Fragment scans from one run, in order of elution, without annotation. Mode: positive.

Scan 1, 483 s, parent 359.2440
95.084,0.218  97.099,0.261  135.003,0.213  138.134,0.239  153.159,0.234  166.160,0.213  249.255,0.202  256.217,0.117  267.265,1.000  268.270,0.207  269.141,0.074  275.793,0.229  285.283,0.213  332.118,0.223  339.341,0.176  340.244,0.133  341.302,0.750  342.151,0.090  342.302,0.192  342.339,0.101  343.301,0.202  357.324,0.202

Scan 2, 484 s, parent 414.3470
105.953,0.177  115.988,0.181  144.984,0.163  161.130,0.190  194.074,0.172  216.771,0.149  239.119,0.145  279.034,0.172  323.950,0.172  352.391,0.208  361.387,0.158  366.412,0.190  367.424,0.158  377.382,0.145  377.738,0.299  392.189,0.235  394.893,0.163  396.419,1.000  397.337,0.177  397.429,0.244  411.755,0.177  412.191,0.163

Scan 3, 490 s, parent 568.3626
113.130,0.189  141.161,0.199  147.103,0.203  163.829,0.182  225.268,0.171  293.271,0.171  313.315,0.345  327.202,0.509  328.197,0.171  490.298,0.174  507.436,0.214  529.839,0.178  534.324,0.214  537.973,0.178  539.345,0.178  539.719,0.192  547.347,0.182  551.454,1.000  552.455,0.356  553.464,0.235  565.483,0.345  566.016,0.174

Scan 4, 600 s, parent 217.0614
108.040,0.610  191.155,1.000  202.068,0.864

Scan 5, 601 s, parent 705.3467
127.146,0.339  134.994,0.413  226.952,0.431  283.960,0.312  292.093,0.376  301.304,0.422  385.182,0.349  411.909,0.303  433.785,0.550  556.409,0.312  559.393,0.404  562.509,0.413  633.953,0.395  661.782,0.358  700.088,0.312  701.566,0.523  702.475,0.468  702.552,0.688  702.560,1.000  703.420,0.395  703.494,0.404  703.552,0.505

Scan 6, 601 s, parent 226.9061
142.933,0.195  143.965,0.756  158.952,0.707  162.142,1.000  162.205,0.634  182.084,0.683  185.107,0.951  198.107,0.220

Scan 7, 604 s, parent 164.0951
102.097,0.865  103.034,0.519  123.092,1.000  125.984,0.731  134.096,0.577  146.083,0.731  149.120,0.904  162.124,0.846

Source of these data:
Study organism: Homo sapiens
MS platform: maXis
Study: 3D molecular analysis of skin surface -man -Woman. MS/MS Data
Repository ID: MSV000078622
